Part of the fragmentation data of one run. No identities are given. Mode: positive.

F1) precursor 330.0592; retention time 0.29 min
# m/z (Th)	rel_int
134.0607	30
135.0897	26
137.0693	26
149.0706	23
152.0699	39
161.0689	21
163.0869	27
164.0702	22
167.0827	21
170.0799	25
180.0664	33
190.0505	21
192.0661	19
199.1067	21
208.0608	25
210.0761	21
223.0701	20
223.1065	19
225.1580	20
235.0714	23
235.1081	26
236.0535	23
239.1374	34
241.1196	22
243.1330	26
251.1401	31
253.1199	22
268.1656	30
269.1507	21
295.1330	25
311.1261	19
312.1525	30
313.1389	100
314.1357	25
328.1492	55
328.1858	24

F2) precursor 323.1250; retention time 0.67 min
# m/z (Th)	rel_int
111.0443	8
145.0746	5
146.0714	10
148.0853	5
160.0882	6
175.0853	4
202.0978	6
205.0974	7
214.0980	8
215.1048	17
216.1122	36
217.1140	6
220.1077	5
226.0977	5
228.1122	9
231.1123	7
232.1082	60
233.1120	11
234.1235	6
240.1141	7
244.1079	73
245.1109	13
246.1231	8
258.1239	18
262.1185	100
263.1219	21
268.1085	7
274.1187	6
276.1338	7
286.1192	25
287.1220	6
292.1283	5
304.1286	25
321.1456	9
321.1789	6
323.1259	4

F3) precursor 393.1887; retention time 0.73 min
# m/z (Th)	rel_int
108.0456	12
127.0384	17
135.0916	14
146.0603	18
147.0868	12
148.0750	37
175.0851	23
189.1053	12
191.0809	50
219.0771	17
245.1279	27
249.1251	21
263.1353	14
265.1199	26
272.1082	12
274.1224	20
287.1468	14
288.1339	59
289.1190	54
302.1479	12
304.1672	12
305.1460	16
306.1467	13
316.1285	18
318.1069	15
331.1404	48
333.1454	15
348.1919	23
359.1402	18
374.1828	14
375.1645	18
375.2027	14
376.1638	15
377.1650	19
391.1862	100
393.1897	96

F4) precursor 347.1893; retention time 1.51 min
# m/z (Th)	rel_int
84.0816	4
112.1110	11
123.0438	100
124.0478	7
129.1372	7
136.0752	4
137.0611	4
165.0542	18
166.0833	4
222.1121	91
223.1170	14
291.1728	3
293.1870	12
294.1906	4
310.2131	3
345.1443	4
345.1859	3

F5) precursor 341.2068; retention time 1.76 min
# m/z (Th)	rel_int
111.0452	7
123.0433	11
127.0398	21
136.1107	7
138.0906	7
144.0803	61
147.0926	6
148.0799	6
149.1103	8
162.0944	7
163.0408	17
163.0870	7
175.0834	7
180.1017	7
191.0788	7
192.0875	6
205.0960	7
217.0954	7
222.1161	9
227.1392	18
236.1163	9
237.0893	9
242.0656	6
249.1206	7
252.1270	7
271.1105	9
280.1539	6
281.1439	8
282.1339	11
283.1333	6
307.1265	6
309.1570	7
321.1400	7
323.1653	8
339.1937	30
341.2083	100

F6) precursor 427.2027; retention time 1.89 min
# m/z (Th)	rel_int
127.0380	21
144.0816	12
145.0267	13
145.0677	6
145.1004	7
175.0771	9
175.1101	7
177.0547	100
178.0598	9
187.1130	8
193.0950	6
198.1099	7
201.1277	7
203.1065	8
207.1052	6
211.1004	6
217.1229	7
218.0828	6
229.1221	9
230.1136	5
235.1103	7
237.1214	6
239.1169	6
247.1334	15
253.1016	6
265.1428	35
297.1713	7
313.1229	7
339.1593	7
343.1691	12
408.1667	6
409.1957	6
424.1967	7
424.2419	6
425.1884	18
427.2051	13

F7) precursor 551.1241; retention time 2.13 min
# m/z (Th)	rel_int
135.0452	5
145.0284	6
163.0388	100
164.0417	12
194.0803	5
231.0172	6
249.0269	6
273.0280	9
349.0569	3
374.0751	4
393.0544	4
405.0707	7
411.0600	14
412.0640	4
429.0722	19
535.2255	3
548.2427	4
549.2148	5

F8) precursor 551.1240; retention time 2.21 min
# m/z (Th)	rel_int
117.0342	6
135.0451	6
145.0293	6
163.0388	100
164.0435	12
194.0871	4
255.0187	4
273.0281	5
393.0489	5
411.0622	9
429.0712	20
430.0762	4
532.2388	4
548.2165	5
548.2527	6
549.2413	6

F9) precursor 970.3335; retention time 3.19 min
# m/z (Th)	rel_int
147.0437	14
228.1018	4
293.1021	23
294.1057	4
336.1238	14
337.1227	4
354.1344	100
355.1370	22
498.1767	9
516.1868	26
517.1896	8
808.2805	5
970.3343	20

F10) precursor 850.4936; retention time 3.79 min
# m/z (Th)	rel_int
147.0420	1
221.1025	1
271.0587	1
848.3351	1
850.4955	100

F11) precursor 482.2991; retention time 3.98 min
# m/z (Th)	rel_int
112.0863	25
127.0385	41
398.3405	100
399.3435	44
479.2423	23
480.2460	26
482.2997	69

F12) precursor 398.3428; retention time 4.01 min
# m/z (Th)	rel_int
396.3269	16
398.3427	100

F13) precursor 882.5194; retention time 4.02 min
# m/z (Th)	rel_int
85.0274	1
125.0954	2
129.0549	5
147.0455	1
147.0657	3
213.1617	1
251.1823	1
271.0595	14
272.0628	2
377.2841	1
383.3315	2
384.3396	1
393.2810	2
395.2939	3
398.3470	3
411.2867	2
412.2908	1
413.3065	10
414.3090	2
429.2986	4
433.1096	2
560.3928	4
561.3969	3
575.3648	3
706.4559	3
721.4144	3
725.2079	2
737.4131	1
865.4618	5
866.4871	6
867.4877	2
868.5054	24
869.5054	11
870.5106	3
871.5206	1
882.5200	100

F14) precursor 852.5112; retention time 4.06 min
# m/z (Th)	rel_int
850.4953	9
852.5124	100

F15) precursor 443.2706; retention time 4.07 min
# m/z (Th)	rel_int
85.0293	7
129.0554	4
398.3433	100
399.3468	39
400.3459	7

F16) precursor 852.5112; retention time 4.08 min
# m/z (Th)	rel_int
850.4949	1
852.5119	100

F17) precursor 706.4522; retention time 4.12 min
# m/z (Th)	rel_int
704.4385	13
706.4523	100

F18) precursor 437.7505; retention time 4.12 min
# m/z (Th)	rel_int
71.0500	6
85.0289	14
97.0276	4
98.0980	5
111.0422	8
127.0370	5
129.0529	10
398.3416	100
399.3456	37
400.3467	11
437.7477	13

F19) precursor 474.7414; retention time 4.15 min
# m/z (Th)	rel_int
85.0295	5
98.9843	18
111.0440	8
127.0396	4
140.9857	5
145.0468	7
195.0203	4
201.0087	8
209.0200	4
219.0167	19
237.0248	13
238.0337	4
243.0284	6
292.1678	4
308.6805	7
317.6822	16
380.6991	19
381.2004	5
381.7009	5
389.7079	4
390.2075	4
398.3434	100
399.3456	18
400.3478	5

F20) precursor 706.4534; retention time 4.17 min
# m/z (Th)	rel_int
706.4532	100

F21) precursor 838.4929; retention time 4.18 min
# m/z (Th)	rel_int
147.0445	3
297.1870	2
836.4736	3
838.4966	100

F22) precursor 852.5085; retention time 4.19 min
# m/z (Th)	rel_int
850.4953	78
852.5099	100

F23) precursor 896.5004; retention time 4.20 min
# m/z (Th)	rel_int
147.0428	1
271.0627	1
428.3113	1
894.5208	1
896.5001	100

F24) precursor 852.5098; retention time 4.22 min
# m/z (Th)	rel_int
850.4950	52
852.5105	100

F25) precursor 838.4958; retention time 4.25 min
# m/z (Th)	rel_int
838.4943	100

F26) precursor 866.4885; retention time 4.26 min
# m/z (Th)	rel_int
864.5084	66
866.4920	100

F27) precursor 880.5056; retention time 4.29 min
# m/z (Th)	rel_int
622.0207	2
878.4958	4
880.5045	100

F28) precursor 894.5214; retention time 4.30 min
# m/z (Th)	rel_int
892.5018	3
894.5214	100

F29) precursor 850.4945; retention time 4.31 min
# m/z (Th)	rel_int
850.3616	1
850.4948	100

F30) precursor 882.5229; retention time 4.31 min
# m/z (Th)	rel_int
271.0617	4
880.5025	15
882.5220	100

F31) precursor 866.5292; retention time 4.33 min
# m/z (Th)	rel_int
864.5119	4
866.5258	100

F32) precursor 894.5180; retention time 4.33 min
# m/z (Th)	rel_int
271.0588	1
892.5054	1
894.5203	100

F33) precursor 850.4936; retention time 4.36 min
# m/z (Th)	rel_int
848.4819	3
850.4942	100

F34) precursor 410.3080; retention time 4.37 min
# m/z (Th)	rel_int
408.2910	3
410.3059	100

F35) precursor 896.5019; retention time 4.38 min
# m/z (Th)	rel_int
894.5223	3
896.5009	100

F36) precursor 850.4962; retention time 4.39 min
# m/z (Th)	rel_int
848.4669	5
850.4946	100

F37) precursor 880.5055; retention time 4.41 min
# m/z (Th)	rel_int
129.0561	1
878.3760	1
878.4939	1
880.5054	100

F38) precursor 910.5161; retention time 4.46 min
# m/z (Th)	rel_int
907.4626	4
908.4667	4
910.5126	100

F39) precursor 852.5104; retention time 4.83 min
# m/z (Th)	rel_int
850.4988	4
852.5092	100

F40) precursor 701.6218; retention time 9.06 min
# m/z (Th)	rel_int
355.3029	8
367.3009	4
384.3264	100
385.3313	21
401.3523	37
402.3571	14
665.6003	31
666.5994	15
667.6002	4

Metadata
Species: Solanum tuberosum
Mass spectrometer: maXis
Preparation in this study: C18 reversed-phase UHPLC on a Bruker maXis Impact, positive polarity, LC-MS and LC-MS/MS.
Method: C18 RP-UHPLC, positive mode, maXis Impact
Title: Food potato 2018
Keywords: Food, potato
Repository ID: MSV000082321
